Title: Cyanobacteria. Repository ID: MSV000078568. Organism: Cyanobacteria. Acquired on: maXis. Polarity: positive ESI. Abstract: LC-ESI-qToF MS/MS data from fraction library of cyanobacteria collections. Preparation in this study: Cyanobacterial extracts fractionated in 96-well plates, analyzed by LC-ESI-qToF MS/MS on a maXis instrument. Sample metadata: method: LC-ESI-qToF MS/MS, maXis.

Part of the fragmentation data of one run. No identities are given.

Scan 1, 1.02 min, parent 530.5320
mz,intensity
156.947,21
158.962,45
159.963,17
226.949,100
329.246,23
335.268,18
362.923,28
430.910,26
467.237,18
528.547,23

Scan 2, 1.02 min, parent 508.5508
mz,intensity
176.152,4
256.261,17
257.266,9
284.291,13
301.173,5
441.287,5
447.901,4
466.495,6
505.412,6
508.544,100

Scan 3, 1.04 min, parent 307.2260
mz,intensity
101.000,100
102.932,33
152.946,30
174.902,47
198.075,49
210.818,39
228.234,39
228.926,37
237.874,32

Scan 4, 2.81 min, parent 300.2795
mz,intensity
140.142,12
162.973,19
171.127,6
222.012,12
240.987,19
253.218,6
258.250,5
263.728,8
268.090,6
300.276,100

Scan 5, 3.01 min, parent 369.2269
mz,intensity
121.098,8
141.956,7
179.073,8
181.121,7
230.963,7
277.216,8
327.119,7
332.222,7
367.201,11
369.224,100

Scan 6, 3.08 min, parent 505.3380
mz,intensity
95.996,8
185.121,9
307.292,10
334.854,8
352.908,9
417.940,11
433.367,9
437.139,11
502.959,8
505.336,100

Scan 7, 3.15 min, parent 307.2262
mz,intensity
129.992,4
149.130,8
167.110,4
222.943,4
259.004,4
292.200,4
305.154,20
305.208,6
305.243,6
307.222,100

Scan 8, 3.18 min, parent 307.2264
mz,intensity
122.094,4
135.114,4
228.191,4
234.128,4
269.156,4
272.875,4
293.350,4
295.156,4
305.154,13
307.223,100

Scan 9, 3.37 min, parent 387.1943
mz,intensity
162.973,10
279.099,9
307.224,19
308.222,10
308.973,9
333.210,10
351.214,100
352.215,30
358.237,9
385.322,9

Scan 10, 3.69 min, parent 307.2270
mz,intensity
136.978,7
165.127,5
219.137,5
230.962,7
236.948,5
237.936,6
259.235,5
305.158,11
305.197,6
307.224,100

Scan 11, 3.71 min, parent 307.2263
mz,intensity
136.099,5
176.054,6
176.089,5
203.153,5
231.248,6
261.236,5
305.118,5
305.156,13
305.247,8
307.223,100

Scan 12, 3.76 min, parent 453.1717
mz,intensity
295.147,6
295.174,6
325.199,7
325.950,6
327.828,6
347.989,6
354.869,6
377.130,5
451.273,6
453.167,100

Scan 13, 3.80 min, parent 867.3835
mz,intensity
132.985,6
239.107,7
365.107,6
453.166,100
454.167,34
455.169,14
611.649,7
651.098,7
792.911,7
809.060,6

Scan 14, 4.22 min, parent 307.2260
mz,intensity
157.087,7
219.173,8
220.935,9
223.047,7
230.894,7
247.962,7
265.071,7
300.923,8
305.155,24
307.224,100

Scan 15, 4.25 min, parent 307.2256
mz,intensity
133.069,7
138.135,6
160.102,6
256.062,7
263.066,7
284.947,6
289.135,7
305.153,23
305.204,9
307.224,100

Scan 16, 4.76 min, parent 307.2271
mz,intensity
120.986,6
137.092,6
146.917,6
156.950,6
196.100,6
199.052,9
223.106,7
230.963,7
305.154,33
307.224,100

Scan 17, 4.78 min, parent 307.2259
mz,intensity
143.841,5
153.091,6
176.150,6
214.986,6
220.938,6
251.160,5
259.075,6
305.155,15
305.251,8
307.224,100

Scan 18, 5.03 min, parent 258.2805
mz,intensity
99.044,7
133.099,8
141.092,7
189.164,15
196.111,7
196.139,8
211.110,11
212.869,7
256.266,15
258.277,100

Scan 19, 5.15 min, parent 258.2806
mz,intensity
109.099,5
119.087,6
141.096,5
165.163,5
188.065,5
207.173,9
210.942,5
220.107,5
256.258,10
258.277,100

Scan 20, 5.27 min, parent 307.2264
mz,intensity
93.930,6
152.948,5
162.976,5
205.135,5
230.912,5
245.096,6
247.135,6
275.126,5
305.159,15
307.223,100

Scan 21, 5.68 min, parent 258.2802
mz,intensity
103.075,5
141.087,5
163.148,7
189.164,10
195.933,5
201.087,5
237.224,5
256.260,8
256.297,21
258.277,100

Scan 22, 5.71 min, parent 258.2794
mz,intensity
97.098,8
142.913,8
151.110,8
163.143,7
189.163,19
214.917,9
215.090,8
256.260,11
256.298,36
258.278,100

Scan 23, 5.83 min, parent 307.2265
mz,intensity
111.113,6
160.133,6
186.932,7
220.936,9
228.930,7
249.180,7
295.086,7
305.153,25
305.210,9
307.223,100

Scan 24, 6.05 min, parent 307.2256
mz,intensity
133.062,20
157.099,13
158.101,7
167.031,7
247.167,7
260.083,9
269.115,7
305.155,30
305.211,9
307.223,100

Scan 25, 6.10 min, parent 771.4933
mz,intensity
265.103,7
362.282,7
389.266,6
413.993,7
430.916,10
498.895,7
565.263,7
641.801,7
695.805,7
771.486,100

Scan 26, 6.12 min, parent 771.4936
mz,intensity
132.989,5
195.062,6
231.027,6
274.140,5
430.934,6
707.007,6
738.965,5
767.563,6
769.543,6
771.484,100

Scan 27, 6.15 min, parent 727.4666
mz,intensity
100.999,6
199.100,7
265.957,5
270.979,6
441.321,6
643.286,6
645.307,6
714.761,6
724.526,8
727.460,100

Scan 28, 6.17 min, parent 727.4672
mz,intensity
158.970,3
173.988,3
270.976,3
419.188,6
420.180,4
636.283,3
674.773,3
723.503,5
724.501,5
727.463,100

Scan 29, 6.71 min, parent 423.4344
mz,intensity
140.138,16
199.122,8
264.116,6
288.924,14
313.040,6
346.739,5
349.204,6
360.850,6
421.232,7
423.428,100

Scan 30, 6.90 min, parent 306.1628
mz,intensity
107.969,43
199.165,91
214.166,45
220.072,44
221.149,100
236.204,50
242.842,45
270.222,53
281.097,48
306.160,64

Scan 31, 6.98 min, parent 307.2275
mz,intensity
149.023,10
149.045,9
151.113,10
205.160,11
221.154,9
251.996,11
260.890,11
261.222,11
305.154,59
307.224,100

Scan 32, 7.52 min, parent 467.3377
mz,intensity
158.968,4
165.023,5
261.928,4
263.971,6
296.140,4
317.756,5
375.725,4
380.319,6
465.310,6
467.334,100

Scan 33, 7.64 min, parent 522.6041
mz,intensity
137.058,63
241.112,78
243.091,100
252.879,60
270.305,62
374.816,62
385.148,71
386.849,62
503.393,71
520.287,66

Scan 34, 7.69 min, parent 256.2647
mz,intensity
91.078,4
102.090,3
133.100,3
152.111,3
165.903,3
195.914,3
209.100,4
236.943,3
237.218,3
256.263,100

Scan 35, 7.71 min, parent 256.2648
mz,intensity
95.087,2
115.075,2
133.106,2
167.922,2
191.173,2
197.852,2
198.942,3
199.215,2
254.162,2
256.262,100

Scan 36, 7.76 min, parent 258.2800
mz,intensity
103.025,12
153.094,12
157.100,11
189.161,22
197.917,10
207.179,12
255.128,14
256.262,48
256.306,11
258.279,100

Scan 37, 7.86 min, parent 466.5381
mz,intensity
133.090,51
143.084,47
269.133,49
310.141,48
406.242,48
429.339,77
463.239,56
463.292,100
463.778,68
464.186,59

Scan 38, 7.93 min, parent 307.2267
mz,intensity
149.135,3
174.145,3
179.889,3
248.254,3
250.095,3
272.876,3
282.100,3
298.092,3
305.156,21
307.224,100

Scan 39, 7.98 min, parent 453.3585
mz,intensity
314.839,2
358.316,2
362.935,2
369.226,2
373.187,3
397.184,2
397.212,2
419.248,2
451.213,2
453.354,100

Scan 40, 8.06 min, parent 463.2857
mz,intensity
102.068,81
144.929,70
149.092,81
171.060,76
276.151,89
357.052,83
362.230,89
391.328,100
393.208,67
460.406,70

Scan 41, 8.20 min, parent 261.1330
mz,intensity
108.052,60
140.907,55
174.037,60
190.167,64
213.959,53
245.108,57
258.279,100
259.082,88
259.111,99
259.312,55

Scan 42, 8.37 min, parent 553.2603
mz,intensity
120.088,8
180.105,8
184.101,7
418.888,7
419.176,18
435.254,8
520.322,9
534.408,7
551.356,28
553.256,100

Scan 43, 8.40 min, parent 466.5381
mz,intensity
155.097,3
199.116,3
243.295,3
291.074,3
306.817,3
317.209,3
396.212,3
463.281,4
463.784,4
466.533,100

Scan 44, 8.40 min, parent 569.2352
mz,intensity
192.013,9
264.931,8
287.685,9
295.355,10
297.861,7
362.934,12
491.454,10
550.530,8
567.266,8
569.227,100

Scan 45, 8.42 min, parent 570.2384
mz,intensity
226.946,92
273.099,38
303.285,40
362.931,41
430.918,43
460.097,50
524.766,49
567.821,44
568.299,45
570.232,100

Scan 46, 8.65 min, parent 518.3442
mz,intensity
273.011,93
385.881,96
407.243,85
442.321,78
487.541,81
507.338,91
515.415,74
515.824,100
516.348,74
518.339,83

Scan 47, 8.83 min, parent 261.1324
mz,intensity
179.961,7
213.085,6
216.134,8
221.910,6
221.934,7
225.130,6
225.160,10
258.281,6
259.281,10
261.131,100

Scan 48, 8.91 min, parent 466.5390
mz,intensity
214.252,2
226.959,1
242.279,2
243.283,2
340.192,1
400.659,1
463.278,3
463.777,2
464.306,2
466.534,100

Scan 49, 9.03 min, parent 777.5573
mz,intensity
158.959,85
183.165,82
270.982,75
366.286,97
403.156,80
473.925,77
497.311,100
521.301,92
522.315,95
708.118,77

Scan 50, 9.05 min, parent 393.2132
mz,intensity
107.965,76
155.100,94
197.980,63
209.966,78
235.171,79
265.972,82
313.142,72
369.271,69
391.198,100
391.261,97

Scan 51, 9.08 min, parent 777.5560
mz,intensity
158.964,18
226.949,15
252.157,9
453.165,9
497.304,14
498.304,14
498.333,9
597.520,10
635.434,9
777.546,100

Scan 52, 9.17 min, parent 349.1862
mz,intensity
187.005,5
213.954,7
226.937,5
259.079,6
277.147,8
301.891,6
323.079,6
347.164,11
347.258,6
349.182,100

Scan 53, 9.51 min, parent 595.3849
mz,intensity
142.056,10
185.893,9
226.951,13
256.031,11
256.962,10
265.953,10
321.231,10
441.249,11
525.286,12
595.381,100

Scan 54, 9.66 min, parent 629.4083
mz,intensity
133.086,11
226.952,12
424.887,14
430.912,16
448.859,10
598.398,10
598.929,11
599.391,10
627.362,13
629.404,100

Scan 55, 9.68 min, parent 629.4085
mz,intensity
129.993,8
161.013,10
467.359,9
495.763,8
591.905,9
593.393,8
609.874,8
626.393,16
627.329,14
629.402,100

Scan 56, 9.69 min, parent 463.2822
mz,intensity
213.238,36
242.287,54
256.959,38
274.051,52
275.985,39
375.664,36
399.258,45
428.354,42
438.812,38
463.277,100

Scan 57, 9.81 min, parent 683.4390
mz,intensity
129.988,10
226.951,15
401.309,10
433.231,11
547.173,9
550.826,10
625.047,9
655.092,9
681.373,16
683.431,100

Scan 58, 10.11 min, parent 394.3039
mz,intensity
57.986,17
113.136,17
140.964,15
149.022,100
150.030,25
155.085,17
193.085,19
246.794,19
282.176,15
394.299,27

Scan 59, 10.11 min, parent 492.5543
mz,intensity
242.284,15
301.175,16
306.132,63
361.200,38
413.263,32
417.251,39
473.317,100
474.319,63
487.826,18
492.548,69

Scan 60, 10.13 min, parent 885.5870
mz,intensity
226.950,12
302.174,6
410.468,9
413.264,33
494.561,17
495.298,100
496.300,52
497.308,14
522.588,6
885.576,6

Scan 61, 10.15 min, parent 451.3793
mz,intensity
111.040,8
173.104,9
375.205,7
413.262,36
416.281,7
419.252,7
431.269,9
441.655,8
448.273,8
451.375,100

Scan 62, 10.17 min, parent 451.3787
mz,intensity
141.146,7
158.961,6
228.225,6
252.882,8
413.272,9
417.334,8
422.465,8
448.218,6
449.301,11
451.375,100

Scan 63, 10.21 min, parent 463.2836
mz,intensity
156.937,64
157.132,53
219.096,59
226.953,100
242.275,65
243.939,54
265.973,56
373.214,84
442.794,67
461.296,54

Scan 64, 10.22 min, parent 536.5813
mz,intensity
125.059,10
177.056,9
178.053,11
184.890,17
261.132,10
265.967,10
284.292,25
285.290,12
534.562,10
536.576,100

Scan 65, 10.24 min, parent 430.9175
mz,intensity
226.950,100
227.948,13
228.954,10
362.928,16
415.260,19
415.355,10
427.278,10
428.285,8
429.165,10
429.319,27

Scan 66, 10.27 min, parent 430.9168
mz,intensity
158.961,13
226.951,100
227.949,7
362.924,7
415.256,11
415.355,10
416.359,7
429.170,7
429.273,7
429.323,7

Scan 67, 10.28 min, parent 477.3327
mz,intensity
228.270,19
242.282,37
271.156,20
274.071,19
386.832,19
474.474,31
475.278,21
475.307,39
475.470,41
477.332,100

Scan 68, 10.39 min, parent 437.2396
mz,intensity
103.069,8
184.888,24
261.184,8
284.907,9
320.863,8
327.097,8
367.063,8
434.286,8
435.355,13
437.235,100

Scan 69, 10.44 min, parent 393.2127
mz,intensity
120.985,8
158.964,11
171.104,8
181.023,7
203.088,6
226.949,7
271.074,6
361.398,6
362.201,8
393.208,100

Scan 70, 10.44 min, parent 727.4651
mz,intensity
136.041,10
301.113,9
362.930,15
645.333,10
657.438,9
685.437,13
723.429,9
725.397,13
725.483,10
727.458,100

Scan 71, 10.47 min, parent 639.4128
mz,intensity
221.122,11
241.900,11
320.864,15
387.051,11
432.915,10
551.461,11
569.311,12
637.397,16
637.452,15
639.409,100

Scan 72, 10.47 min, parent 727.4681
mz,intensity
158.966,49
226.949,100
257.096,53
320.862,95
455.282,52
494.854,57
513.273,49
560.052,51
641.338,48
725.443,51

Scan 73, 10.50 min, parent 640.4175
mz,intensity
164.119,19
226.950,23
301.173,19
348.098,16
569.316,25
570.327,23
637.424,17
637.605,19
638.472,19
640.408,100

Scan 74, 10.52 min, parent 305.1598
mz,intensity
125.131,6
149.021,5
170.961,5
212.239,5
219.032,4
263.150,4
303.109,7
305.155,100

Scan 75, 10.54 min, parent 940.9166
mz,intensity
226.948,28
228.968,7
362.925,14
464.849,7
516.800,7
522.594,100
523.597,39
524.609,16
525.600,8
702.862,8

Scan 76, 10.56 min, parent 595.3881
mz,intensity
226.951,36
371.163,11
388.851,13
456.840,18
509.280,14
525.287,12
553.443,13
592.357,14
593.441,13
595.381,100

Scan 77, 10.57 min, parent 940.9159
mz,intensity
129.981,5
226.955,11
498.909,5
520.985,5
522.595,100
523.597,44
524.601,11
634.880,7
702.861,6
840.318,5

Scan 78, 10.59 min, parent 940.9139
mz,intensity
226.950,11
281.939,5
362.927,5
405.257,4
430.915,6
522.596,100
523.600,48
524.598,14
702.872,6
898.737,5

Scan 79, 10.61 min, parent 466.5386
mz,intensity
129.991,10
158.969,12
260.025,11
265.960,21
424.486,13
457.312,13
463.280,25
463.780,17
464.287,11
466.532,100

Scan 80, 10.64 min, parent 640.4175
mz,intensity
261.123,25
303.092,26
311.305,34
401.923,26
432.915,24
441.294,33
569.315,48
570.311,30
637.325,32
640.411,100

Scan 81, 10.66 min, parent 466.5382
mz,intensity
185.077,49
240.265,58
265.019,51
265.968,62
271.149,51
419.323,66
424.444,57
463.296,69
463.781,58
464.301,100

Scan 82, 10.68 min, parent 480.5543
mz,intensity
293.171,2
441.296,38
442.301,8
477.280,2
478.319,2
480.551,100

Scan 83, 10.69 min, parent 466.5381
mz,intensity
129.981,31
158.965,31
241.270,27
242.288,47
265.967,58
275.153,29
312.826,28
463.277,100
463.776,100
464.315,43

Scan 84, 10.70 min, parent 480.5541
mz,intensity
226.951,1
243.283,1
265.963,1
441.296,26
441.378,2
442.298,8
473.510,1
477.325,2
478.520,2
480.548,100

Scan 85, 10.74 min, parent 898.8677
mz,intensity
158.959,8
226.950,27
352.802,12
431.916,9
476.458,8
480.548,100
481.551,32
482.559,15
519.322,8
727.430,11

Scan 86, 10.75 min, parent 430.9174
mz,intensity
149.018,5
158.960,16
226.949,100
227.954,5
294.938,6
415.251,7
429.170,6
429.236,5
429.282,7
429.314,22

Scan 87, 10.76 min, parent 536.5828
mz,intensity
128.953,7
129.988,6
265.958,10
282.312,7
284.294,8
285.286,9
401.927,7
494.526,8
520.502,7
536.575,100

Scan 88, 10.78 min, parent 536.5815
mz,intensity
129.986,12
189.121,7
226.952,12
284.301,8
492.555,6
494.526,6
520.584,7
529.393,6
534.380,6
536.576,100

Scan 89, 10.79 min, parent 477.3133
mz,intensity
196.999,50
242.281,57
257.243,51
371.206,50
441.260,99
441.287,46
459.280,100
475.347,54
475.407,78
477.306,72

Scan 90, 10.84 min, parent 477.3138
mz,intensity
217.118,42
242.296,90
306.895,48
311.299,45
474.348,50
475.224,43
475.290,46
475.334,51
475.773,57
477.310,100

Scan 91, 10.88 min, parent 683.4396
mz,intensity
148.116,8
155.075,9
226.952,20
258.137,9
385.244,10
391.201,9
456.318,8
613.339,10
681.380,15
683.436,100

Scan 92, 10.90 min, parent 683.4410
mz,intensity
164.925,41
172.113,41
226.950,100
243.131,42
320.861,44
508.298,47
614.340,60
617.513,45
649.393,42
681.409,45

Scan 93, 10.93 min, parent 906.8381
mz,intensity
226.950,100
362.926,21
494.584,14
498.909,14
566.891,18
634.883,15
702.878,16
770.848,30
903.568,22
904.564,17

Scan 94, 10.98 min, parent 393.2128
mz,intensity
158.962,6
226.953,9
254.870,4
256.962,7
325.059,4
333.271,4
342.335,4
359.168,4
391.198,11
393.209,100

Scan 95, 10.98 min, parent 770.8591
mz,intensity
108.077,24
158.961,31
226.949,100
294.937,19
362.927,35
430.911,53
498.897,45
566.883,45
634.869,31
767.549,23

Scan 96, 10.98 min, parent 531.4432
mz,intensity
226.949,100
294.945,32
349.186,29
362.929,36
363.160,38
455.302,43
528.542,46
529.312,81
529.388,30
529.547,51

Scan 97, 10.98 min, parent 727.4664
mz,intensity
158.962,11
226.950,14
252.877,13
375.192,7
685.430,32
686.436,16
687.442,9
688.448,9
723.518,10
727.457,100

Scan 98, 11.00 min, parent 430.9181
mz,intensity
149.021,14
158.963,27
159.965,10
177.110,14
226.950,100
265.961,14
285.146,11
307.198,11
429.170,17
429.312,20

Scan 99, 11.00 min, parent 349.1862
mz,intensity
168.978,4
175.092,3
195.944,5
213.029,6
306.974,5
309.049,5
347.112,3
347.162,4
347.255,4
349.181,100

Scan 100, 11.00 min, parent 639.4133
mz,intensity
163.146,9
226.951,8
299.117,9
309.284,8
569.321,14
636.565,10
637.352,12
637.526,11
637.624,8
639.408,100
